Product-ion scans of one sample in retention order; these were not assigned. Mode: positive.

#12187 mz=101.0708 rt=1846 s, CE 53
58.029, 13; 60.045, 100; 71.897, 11

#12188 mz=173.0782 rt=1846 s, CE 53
59.037, 35; 66.072, 30; 84.030, 38; 86.097, 100; 157.047, 39

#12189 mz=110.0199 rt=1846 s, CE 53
54.760, 69; 59.139, 73; 77.704, 90; 80.459, 79; 94.426, 82; 99.801, 73; 106.975, 86; 108.101, 100

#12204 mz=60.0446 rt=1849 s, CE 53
50.750, 1; 60.045, 100

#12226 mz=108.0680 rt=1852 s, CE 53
52.900, 89; 60.016, 88; 74.017, 100; 81.912, 98

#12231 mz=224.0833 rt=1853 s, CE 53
55.935, 16; 56.943, 100; 72.937, 69; 90.948, 16; 91.952, 21; 113.964, 43; 125.016, 22; 131.975, 41; 159.969, 14; 179.063, 11

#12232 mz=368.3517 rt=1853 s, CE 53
50.033, 75; 56.376, 80; 73.306, 85; 188.267, 93; 224.501, 100

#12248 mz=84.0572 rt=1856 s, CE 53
52.005, 34; 52.942, 36; 55.014, 35; 56.050, 100

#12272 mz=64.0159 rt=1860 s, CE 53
55.552, 100; 59.784, 88

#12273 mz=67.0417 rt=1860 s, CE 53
66.034, 100; 67.029, 78

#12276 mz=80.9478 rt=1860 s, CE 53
53.998, 18; 54.034, 100

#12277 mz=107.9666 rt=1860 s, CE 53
50.596, 100; 62.542, 86; 65.008, 78

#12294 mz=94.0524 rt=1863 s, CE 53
56.133, 66; 60.533, 74; 63.200, 57; 79.397, 68; 89.561, 77; 89.915, 68; 91.949, 100

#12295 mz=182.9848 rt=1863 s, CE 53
59.931, 85; 73.257, 100; 95.298, 86

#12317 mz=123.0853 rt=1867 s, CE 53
52.935, 8; 68.058, 10; 80.050, 11; 123.086, 100

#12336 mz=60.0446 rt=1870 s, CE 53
58.226, 2; 60.045, 100

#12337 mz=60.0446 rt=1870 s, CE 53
57.870, 100

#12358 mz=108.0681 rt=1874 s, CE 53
74.548, 93; 90.939, 100

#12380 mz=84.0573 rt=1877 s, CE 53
56.050, 100; 72.203, 86; 72.475, 62; 78.651, 62; 79.810, 66; 81.818, 69

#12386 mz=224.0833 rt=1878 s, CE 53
55.935, 15; 56.943, 89; 72.937, 100; 90.948, 34; 105.083, 12; 113.964, 47; 125.016, 31; 131.975, 30; 215.165, 13

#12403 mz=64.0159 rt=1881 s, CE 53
53.885, 41; 58.844, 43; 64.019, 100

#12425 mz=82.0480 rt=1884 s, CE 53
51.577, 100

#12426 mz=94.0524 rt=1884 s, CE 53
54.034, 73; 73.913, 79; 81.036, 74; 89.884, 70; 91.951, 100

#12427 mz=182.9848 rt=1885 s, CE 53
86.946, 91; 103.102, 86; 153.098, 86; 154.024, 100; 161.939, 85

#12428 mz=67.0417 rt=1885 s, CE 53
66.034, 80; 67.030, 100

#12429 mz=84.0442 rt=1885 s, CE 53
56.050, 21; 84.045, 100

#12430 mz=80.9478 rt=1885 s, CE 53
53.998, 17; 54.034, 100; 61.310, 4; 65.869, 4; 67.479, 6; 73.736, 4

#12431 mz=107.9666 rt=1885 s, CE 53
59.151, 100; 64.796, 85

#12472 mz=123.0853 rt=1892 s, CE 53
65.089, 11; 80.050, 22; 96.045, 11; 96.075, 14; 99.002, 10; 123.086, 100

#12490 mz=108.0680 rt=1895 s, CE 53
65.873, 91; 68.205, 87; 69.530, 90; 78.429, 91; 84.483, 85; 96.521, 100

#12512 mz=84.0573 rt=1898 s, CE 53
56.000, 80; 81.105, 100

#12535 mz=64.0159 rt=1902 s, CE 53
58.603, 99; 64.019, 100

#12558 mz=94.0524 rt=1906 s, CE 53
55.294, 82; 56.731, 84; 62.086, 73; 64.118, 84; 68.360, 86; 72.945, 100

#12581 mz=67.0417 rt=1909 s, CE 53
50.988, 98; 56.399, 100

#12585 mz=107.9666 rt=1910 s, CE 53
59.159, 64; 72.378, 82; 81.977, 79; 84.288, 89; 99.227, 100

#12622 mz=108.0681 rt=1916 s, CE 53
55.485, 70; 74.404, 74; 104.051, 100

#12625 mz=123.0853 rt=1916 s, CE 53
55.989, 11; 73.992, 11; 80.050, 15; 83.009, 10; 84.011, 11; 96.075, 14; 100.006, 13; 121.151, 11; 123.086, 100

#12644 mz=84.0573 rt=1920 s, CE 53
56.050, 100; 56.859, 49; 65.841, 50; 68.791, 55

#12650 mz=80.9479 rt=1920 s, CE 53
53.998, 16; 54.034, 100; 58.083, 6; 58.908, 6

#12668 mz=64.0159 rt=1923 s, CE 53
53.718, 100; 57.263, 84; 57.514, 94

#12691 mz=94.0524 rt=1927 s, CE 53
67.179, 44; 77.744, 47; 91.950, 100

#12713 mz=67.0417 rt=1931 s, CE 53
66.034, 100; 67.029, 72

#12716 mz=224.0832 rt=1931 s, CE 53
55.935, 15; 56.943, 100; 71.898, 9; 72.937, 91; 90.948, 25; 113.964, 40; 125.016, 23; 131.975, 44; 159.970, 20; 208.258, 10

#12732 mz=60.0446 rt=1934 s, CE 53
54.472, 1; 60.045, 100

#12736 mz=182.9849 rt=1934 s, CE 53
59.931, 80; 72.937, 92; 80.635, 71; 99.389, 100; 113.965, 71; 161.538, 76

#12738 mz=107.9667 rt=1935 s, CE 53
58.745, 39; 73.359, 45; 76.495, 44; 79.773, 48; 82.440, 48; 83.204, 42; 86.358, 43; 91.951, 100; 93.074, 46; 96.608, 50

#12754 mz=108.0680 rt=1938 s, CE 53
54.455, 90; 57.819, 90; 71.239, 92; 99.188, 100

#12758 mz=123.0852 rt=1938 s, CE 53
60.949, 7; 68.058, 9; 75.983, 9; 80.050, 13; 123.086, 100

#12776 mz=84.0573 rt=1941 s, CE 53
56.050, 100; 58.020, 33; 66.071, 35; 73.984, 44

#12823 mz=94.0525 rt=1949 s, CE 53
56.657, 73; 61.038, 84; 61.317, 85; 62.535, 93; 65.047, 83; 75.650, 100

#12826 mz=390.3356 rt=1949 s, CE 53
91.950, 100; 130.025, 60; 143.816, 68; 185.230, 55; 241.267, 61; 357.315, 68; 390.340, 91

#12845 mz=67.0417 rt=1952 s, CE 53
57.654, 100; 57.889, 86; 60.077, 89

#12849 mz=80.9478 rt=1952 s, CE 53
51.519, 5; 53.998, 11; 54.034, 100

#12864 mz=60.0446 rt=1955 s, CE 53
58.539, 1; 60.045, 100

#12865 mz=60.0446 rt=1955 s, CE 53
54.159, 100

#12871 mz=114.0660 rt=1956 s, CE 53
55.473, 73; 62.369, 76; 72.081, 91; 77.515, 79; 78.326, 100

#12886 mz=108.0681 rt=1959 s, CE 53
53.469, 100; 59.087, 88; 64.766, 92; 72.045, 88; 100.184, 100

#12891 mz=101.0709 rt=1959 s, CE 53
58.029, 18; 60.045, 100; 62.906, 9; 81.092, 10

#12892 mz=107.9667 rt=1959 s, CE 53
52.032, 72; 75.494, 90; 77.110, 79; 99.367, 100

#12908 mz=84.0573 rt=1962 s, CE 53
50.451, 82; 56.050, 100; 71.266, 86; 77.840, 92

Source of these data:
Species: Rattus norvegicus
Mass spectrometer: Thermo Q Exactive Orbitrap
Preparation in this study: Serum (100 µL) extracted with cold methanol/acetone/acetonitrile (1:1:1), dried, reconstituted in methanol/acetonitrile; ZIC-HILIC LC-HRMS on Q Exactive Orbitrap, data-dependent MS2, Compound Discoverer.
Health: control (group housed)
Time: 3 weeks treatment
Treatment: fluoxetine
Material: serum
Dose: 15 mg/kg/day
Project: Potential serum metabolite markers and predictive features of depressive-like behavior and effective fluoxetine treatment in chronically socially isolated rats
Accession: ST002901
